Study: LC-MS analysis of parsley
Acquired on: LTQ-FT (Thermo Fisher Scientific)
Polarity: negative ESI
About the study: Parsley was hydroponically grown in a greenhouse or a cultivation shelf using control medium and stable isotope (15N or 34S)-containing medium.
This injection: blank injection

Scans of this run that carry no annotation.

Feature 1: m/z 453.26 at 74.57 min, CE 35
{407.36 [100.0]; 435.12 [9.0]; 200.99 [2.7]; 417.22 [2.4]}

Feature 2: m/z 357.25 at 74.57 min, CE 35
{339.27 [100.0]; 341.35 [13.6]; 323.17 [7.6]; 297.32 [6.0]; 229.10 [4.3]; 311.16 [4.2]; 285.30 [3.4]; 257.28 [3.4]; 313.14 [3.2]; 269.17 [2.4]; 243.30 [2.4]; 271.22 [2.4]; 321.49 [2.4]; 295.37 [2.3]; 187.27 [2.2]}

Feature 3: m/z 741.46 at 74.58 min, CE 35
{505.42 [100.0]; 735.13 [6.5]; 487.15 [5.3]; 713.50 [4.9]; 673.26 [4.9]; 483.45 [4.6]; 413.22 [4.4]; 277.18 [4.2]; 695.36 [4.0]; 660.09 [3.3]; 532.89 [3.2]; 391.47 [2.8]; 723.24 [2.4]; 255.27 [2.2]; 709.25 [2.2]; 466.38 [2.2]}

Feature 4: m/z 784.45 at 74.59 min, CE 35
{454.34 [100.0]; 455.22 [90.6]; 749.04 [21.9]; 749.78 [18.7]; 784.10 [14.8]; 766.63 [8.5]; 616.43 [4.3]; 452.41 [4.0]}

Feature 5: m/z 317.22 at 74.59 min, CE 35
{299.28 [100.0]}

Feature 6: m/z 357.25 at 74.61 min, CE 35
{339.25 [100.0]; 341.42 [15.0]; 323.27 [7.6]; 229.14 [6.3]; 315.07 [5.5]; 257.20 [4.1]; 243.24 [3.8]; 321.13 [3.8]; 340.09 [3.5]; 313.22 [3.3]; 185.17 [3.2]; 255.06 [3.2]; 211.41 [3.0]; 311.30 [3.0]; 271.27 [2.9]; 201.05 [2.8]; 299.32 [2.7]; 187.13 [2.7]; 203.21 [2.6]; 227.13 [2.2]; 297.24 [2.1]}

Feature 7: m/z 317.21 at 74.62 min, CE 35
{299.27 [100.0]; 301.32 [2.3]}

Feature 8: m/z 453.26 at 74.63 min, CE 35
{407.42 [100.0]; 435.14 [6.2]; 200.94 [4.1]; 417.30 [3.2]}

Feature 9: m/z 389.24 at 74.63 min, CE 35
{371.32 [100.0]; 372.45 [17.8]; 343.10 [17.1]; 275.15 [16.6]; 373.39 [11.4]; 289.41 [9.3]; 325.08 [8.8]; 191.01 [7.8]; 353.25 [7.1]; 219.10 [7.1]; 345.07 [5.2]; 261.32 [4.8]; 247.12 [4.5]; 287.39 [4.2]; 229.13 [4.1]; 303.43 [3.9]; 215.34 [3.5]; 233.27 [3.4]; 243.16 [3.0]; 255.14 [2.9]; 338.95 [2.8]; 315.33 [2.8]; 187.28 [2.7]; 343.81 [2.5]; 245.25 [2.1]; 214.27 [2.0]; 301.22 [2.0]}

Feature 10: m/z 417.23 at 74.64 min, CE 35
{371.12 [100.0]; 399.23 [69.7]; 373.36 [64.0]; 353.43 [37.0]; 380.98 [18.9]; 398.21 [9.7]; 299.01 [7.7]; 374.37 [7.4]; 335.38 [6.9]; 400.39 [6.5]; 401.69 [6.3]; 309.18 [5.9]; 217.10 [5.2]; 126.12 [4.8]; 289.29 [4.0]; 259.53 [3.8]; 320.83 [3.7]; 340.93 [3.6]; 213.12 [3.3]; 349.05 [3.1]; 389.16 [3.0]; 302.65 [3.0]; 345.40 [2.6]; 372.25 [2.6]; 285.18 [2.6]; 276.47 [2.4]; 277.39 [2.4]; 385.40 [2.1]}

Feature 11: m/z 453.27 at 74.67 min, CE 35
{407.31 [100.0]; 435.16 [4.7]; 200.93 [2.0]}

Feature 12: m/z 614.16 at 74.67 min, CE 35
{596.37 [100.0]; 568.03 [79.8]; 468.39 [49.0]; 597.17 [49.0]; 546.82 [44.4]; 577.53 [42.5]; 595.32 [42.4]; 347.28 [35.6]; 394.50 [22.8]; 530.59 [21.7]; 538.97 [21.5]; 443.12 [20.9]; 509.42 [19.9]; 545.28 [19.6]; 499.36 [18.4]; 446.68 [17.7]; 295.29 [17.7]; 267.86 [17.2]; 594.01 [16.7]; 525.12 [16.5]; 415.24 [14.9]; 497.10 [13.3]; 569.98 [12.6]; 551.59 [10.7]; 532.42 [10.4]; 586.53 [8.2]; 262.26 [5.7]}

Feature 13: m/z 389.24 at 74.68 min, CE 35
{371.30 [100.0]; 372.29 [18.0]; 343.28 [15.8]; 325.28 [9.5]; 275.28 [9.4]; 303.43 [7.1]; 373.15 [6.3]; 247.22 [6.1]; 289.52 [5.6]; 261.19 [5.3]; 311.34 [4.8]; 345.24 [4.5]; 327.29 [4.2]; 129.17 [4.0]; 233.35 [3.0]; 157.00 [2.9]; 215.02 [2.7]; 341.05 [2.7]; 187.06 [2.4]; 287.03 [2.4]; 213.28 [2.3]; 353.31 [2.1]; 339.69 [2.0]; 355.48 [2.0]}

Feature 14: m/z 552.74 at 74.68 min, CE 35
{456.22 [100.0]; 221.84 [95.4]; 203.96 [20.8]; 457.19 [18.8]; 516.25 [15.7]; 506.26 [13.7]; 515.56 [12.0]; 514.16 [10.1]; 220.86 [9.3]; 533.96 [9.1]; 454.32 [8.2]; 507.28 [6.6]; 495.32 [6.2]; 464.98 [5.2]; 517.09 [5.1]; 455.24 [4.9]; 219.95 [4.2]; 509.02 [3.8]; 240.97 [3.6]; 479.17 [3.3]; 223.00 [3.1]; 534.91 [2.6]; 471.20 [2.5]; 214.96 [2.1]; 486.79 [2.1]}

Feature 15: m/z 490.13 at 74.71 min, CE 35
{454.23 [100.0]; 444.23 [3.5]; 443.34 [3.2]}

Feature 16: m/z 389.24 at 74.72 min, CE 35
{371.28 [100.0]; 343.09 [26.1]; 372.43 [15.8]; 275.20 [13.5]; 373.50 [10.0]; 325.21 [8.9]; 353.18 [8.5]; 261.19 [7.7]; 329.28 [6.0]; 345.24 [5.6]; 233.15 [3.3]; 241.27 [3.2]; 205.23 [3.1]; 360.93 [3.0]; 289.17 [3.0]; 331.25 [2.9]; 301.41 [2.5]; 229.11 [2.3]; 219.08 [2.2]; 293.06 [2.2]; 251.16 [2.1]}

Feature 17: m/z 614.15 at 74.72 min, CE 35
{595.73 [100.0]; 558.60 [33.1]; 567.47 [32.6]; 587.92 [31.4]; 591.50 [29.8]; 471.37 [21.7]; 528.81 [21.2]; 577.92 [19.6]; 579.11 [19.4]; 327.37 [19.4]; 485.13 [18.6]; 613.93 [18.2]; 586.47 [18.2]; 325.00 [17.2]; 599.22 [17.1]; 468.11 [15.2]; 605.27 [12.9]; 462.35 [11.8]; 518.25 [11.8]; 554.45 [11.4]; 413.44 [10.3]; 596.53 [6.6]; 568.15 [6.4]; 397.51 [5.3]; 515.41 [4.9]; 592.32 [3.5]}

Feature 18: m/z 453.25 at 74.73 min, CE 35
{407.44 [100.0]; 435.12 [7.5]}

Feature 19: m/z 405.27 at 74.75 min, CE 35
{359.31 [100.0]; 341.29 [24.0]; 387.39 [10.7]}

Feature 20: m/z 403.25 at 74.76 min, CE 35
{339.26 [100.0]; 357.21 [98.2]; 385.26 [27.8]; 335.21 [6.3]; 387.44 [5.6]; 359.25 [5.5]; 367.19 [4.7]; 397.33 [4.2]; 195.18 [2.9]; 312.91 [2.7]; 369.67 [2.6]; 384.36 [2.0]}

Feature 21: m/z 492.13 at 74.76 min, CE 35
{456.28 [100.0]; 454.22 [63.6]; 455.48 [26.0]; 445.28 [10.5]; 474.00 [5.0]; 475.00 [3.8]; 407.19 [2.1]}

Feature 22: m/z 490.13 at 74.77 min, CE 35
{454.34 [100.0]; 471.75 [2.9]; 453.23 [2.7]; 444.30 [2.2]}

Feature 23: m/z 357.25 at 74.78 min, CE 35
{339.23 [100.0]; 341.27 [18.6]; 323.31 [10.2]; 297.28 [7.4]; 313.14 [6.7]; 340.05 [6.1]; 299.30 [5.9]; 301.32 [4.2]; 311.32 [4.1]; 285.32 [3.8]; 201.02 [3.3]; 229.21 [3.1]; 271.33 [3.1]; 227.24 [2.9]; 170.99 [2.6]; 269.38 [2.4]; 321.92 [2.2]; 257.14 [2.1]; 243.28 [2.1]}

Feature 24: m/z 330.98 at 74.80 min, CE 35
{313.28 [100.0]; 285.03 [16.2]; 235.01 [5.9]; 315.28 [3.7]; 311.00 [3.5]; 267.11 [3.2]; 287.03 [2.8]; 240.37 [2.1]; 180.96 [2.0]}

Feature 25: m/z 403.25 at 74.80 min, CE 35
{357.18 [100.0]; 339.35 [66.8]; 385.25 [28.4]; 367.83 [4.6]; 375.48 [3.7]; 335.03 [3.3]; 275.24 [3.0]; 263.32 [2.9]; 397.30 [2.6]; 369.60 [2.6]; 359.09 [2.5]; 383.14 [2.0]}

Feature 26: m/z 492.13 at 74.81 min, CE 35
{456.24 [100.0]; 454.28 [45.5]; 455.27 [37.1]; 445.28 [8.3]; 446.24 [3.2]; 453.37 [2.0]}

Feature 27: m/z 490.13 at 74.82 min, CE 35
{454.24 [100.0]; 452.06 [4.2]; 472.14 [2.2]; 444.13 [2.1]}

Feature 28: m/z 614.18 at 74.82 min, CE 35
{596.45 [100.0]; 605.79 [53.6]; 585.85 [49.8]; 568.08 [47.7]; 554.47 [32.8]; 496.78 [32.4]; 542.01 [22.4]; 578.35 [18.4]; 282.04 [17.9]; 595.73 [16.5]; 560.63 [13.7]; 352.29 [12.9]; 570.25 [10.9]; 443.73 [10.7]; 557.55 [8.4]; 431.24 [7.6]; 556.90 [7.0]; 583.83 [6.0]; 579.08 [5.6]; 341.28 [4.5]}

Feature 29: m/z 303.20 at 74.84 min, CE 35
{285.34 [100.0]; 287.30 [3.9]}

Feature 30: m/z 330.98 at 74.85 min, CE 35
{313.36 [100.0]; 285.18 [16.5]; 234.90 [10.3]; 312.70 [7.8]; 315.34 [3.9]; 268.92 [3.4]; 269.52 [3.3]; 181.06 [2.6]}

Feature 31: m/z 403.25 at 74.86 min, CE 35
{357.23 [100.0]; 339.37 [53.6]; 385.23 [26.5]; 359.55 [8.8]; 385.99 [4.3]; 307.36 [2.9]; 387.15 [2.8]; 261.39 [2.4]; 319.31 [2.3]; 216.75 [2.1]}

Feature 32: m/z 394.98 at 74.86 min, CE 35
{331.02 [100.0]; 359.04 [3.2]; 377.26 [2.5]}

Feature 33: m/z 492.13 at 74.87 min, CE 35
{456.24 [100.0]; 454.25 [52.5]; 455.24 [29.3]; 445.36 [11.0]; 474.19 [4.4]; 446.37 [2.7]; 468.90 [2.1]}

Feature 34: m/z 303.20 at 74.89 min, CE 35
{285.22 [100.0]; 287.22 [2.2]}

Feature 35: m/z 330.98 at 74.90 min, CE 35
{313.22 [100.0]; 285.19 [11.9]; 315.24 [6.2]; 234.95 [4.7]; 310.95 [4.1]; 267.22 [2.2]}

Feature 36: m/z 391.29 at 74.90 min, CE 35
{345.30 [100.0]; 373.45 [22.4]; 327.43 [22.2]; 372.63 [7.7]; 374.44 [6.1]; 347.26 [5.7]; 355.17 [5.6]; 297.54 [3.6]; 329.37 [3.4]; 263.22 [2.7]; 291.18 [2.6]; 348.42 [2.2]; 143.08 [2.1]}

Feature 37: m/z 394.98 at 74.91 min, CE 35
{331.11 [100.0]; 377.07 [4.0]; 376.40 [3.1]}

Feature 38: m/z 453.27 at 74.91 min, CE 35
{407.34 [100.0]; 435.27 [7.3]; 409.33 [4.1]; 417.48 [2.9]; 200.87 [2.3]}

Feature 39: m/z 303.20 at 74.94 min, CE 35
{285.20 [100.0]; 287.33 [3.5]}

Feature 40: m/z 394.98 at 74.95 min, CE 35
{331.03 [100.0]; 376.31 [3.4]}

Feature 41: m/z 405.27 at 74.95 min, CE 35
{389.35 [100.0]; 343.40 [38.7]; 361.28 [35.0]; 329.39 [19.9]; 310.89 [19.8]; 360.54 [6.0]; 292.91 [5.0]; 370.91 [4.9]; 325.49 [3.9]}

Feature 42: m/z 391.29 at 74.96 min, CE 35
{345.27 [100.0]; 327.31 [26.9]; 373.23 [16.0]; 355.33 [10.4]; 382.56 [4.7]; 263.13 [4.4]; 374.42 [4.2]; 353.00 [3.9]; 311.08 [3.3]; 341.51 [3.0]; 348.95 [2.9]; 337.26 [2.6]; 207.23 [2.3]; 293.64 [2.2]; 291.55 [2.2]; 247.84 [2.1]}

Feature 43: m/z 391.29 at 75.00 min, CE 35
{345.26 [100.0]; 373.15 [22.4]; 337.37 [11.6]; 327.39 [7.9]; 347.21 [6.9]; 319.49 [5.4]; 299.28 [5.3]; 356.22 [2.9]; 387.10 [2.6]}

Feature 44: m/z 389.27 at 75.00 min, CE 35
{371.40 [100.0]; 373.38 [23.5]; 343.22 [20.0]; 372.36 [14.9]; 289.23 [11.3]; 247.15 [9.7]; 219.01 [9.1]; 261.26 [8.2]; 353.30 [7.3]; 370.75 [6.7]; 227.22 [6.6]; 275.06 [6.0]; 321.06 [5.5]; 315.30 [5.3]; 172.96 [4.5]; 347.23 [4.0]; 325.14 [4.0]; 346.14 [3.7]; 303.23 [3.5]; 329.10 [3.4]; 143.03 [3.3]; 335.06 [3.3]; 171.15 [3.2]; 293.06 [3.1]; 345.39 [3.1]; 357.57 [3.1]; 205.02 [2.9]; 374.36 [2.7]}

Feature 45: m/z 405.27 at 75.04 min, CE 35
{389.42 [100.0]; 343.32 [31.2]; 361.12 [30.5]; 310.92 [27.0]; 329.29 [3.3]; 325.47 [3.0]; 293.07 [2.3]}

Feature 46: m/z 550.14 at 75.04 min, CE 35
{454.28 [100.0]; 514.29 [53.5]; 219.92 [51.3]; 201.83 [10.3]; 513.46 [5.4]; 532.26 [4.2]; 504.20 [3.8]; 522.08 [3.1]; 415.40 [3.0]; 386.00 [2.9]; 314.11 [2.6]; 512.20 [2.5]; 517.56 [2.3]; 166.95 [2.1]}

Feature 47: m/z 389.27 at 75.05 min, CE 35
{371.33 [100.0]; 372.33 [19.3]; 343.16 [16.0]; 353.34 [10.2]; 261.23 [10.1]; 345.51 [9.3]; 373.21 [9.3]; 289.31 [5.4]; 205.25 [5.1]; 339.29 [4.3]; 247.27 [4.0]; 287.32 [4.0]; 233.32 [4.0]; 321.16 [3.6]; 311.62 [3.3]; 156.92 [2.8]; 301.37 [2.7]; 130.88 [2.5]; 199.16 [2.4]}

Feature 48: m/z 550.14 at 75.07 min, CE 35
{454.30 [100.0]; 219.78 [92.5]; 514.27 [36.4]; 201.84 [13.3]; 504.13 [10.5]; 532.03 [8.4]; 487.30 [5.2]; 532.93 [5.1]; 272.09 [4.8]; 522.31 [4.1]; 421.45 [3.7]; 177.72 [3.7]; 466.29 [3.5]; 412.44 [3.0]; 493.39 [2.5]; 217.99 [2.1]}

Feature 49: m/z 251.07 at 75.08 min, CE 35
{208.09 [100.0]; 210.45 [84.9]; 224.22 [53.1]; 222.48 [41.3]; 195.20 [39.6]; 233.14 [37.9]; 168.14 [35.1]; 234.65 [33.3]; 250.88 [30.2]; 141.05 [27.8]; 193.18 [19.4]; 209.20 [15.7]; 215.78 [10.3]}

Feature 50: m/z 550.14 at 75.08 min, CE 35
{456.29 [100.0]; 221.84 [63.8]; 203.96 [26.9]; 516.27 [24.6]; 534.05 [16.6]; 454.49 [10.0]; 219.82 [9.7]; 514.42 [9.4]; 455.65 [8.8]; 513.78 [8.1]; 523.28 [7.9]; 506.22 [5.5]; 508.37 [5.4]; 202.07 [5.4]; 315.33 [5.1]; 507.62 [4.3]; 251.54 [4.2]; 484.98 [4.0]; 467.62 [3.9]; 471.91 [3.8]; 490.26 [3.7]; 378.98 [3.0]; 405.34 [2.7]; 220.76 [2.6]; 496.54 [2.6]; 461.75 [2.5]; 536.94 [2.5]; 529.18 [2.3]}

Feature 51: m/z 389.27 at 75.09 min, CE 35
{371.21 [100.0]; 343.30 [14.7]; 372.33 [11.4]; 373.46 [9.3]; 275.23 [8.1]; 261.25 [7.2]; 233.05 [5.6]; 289.33 [5.4]; 353.15 [4.6]; 171.11 [4.2]; 219.09 [3.3]; 287.34 [2.9]; 280.92 [2.6]; 308.60 [2.5]; 227.41 [2.2]}
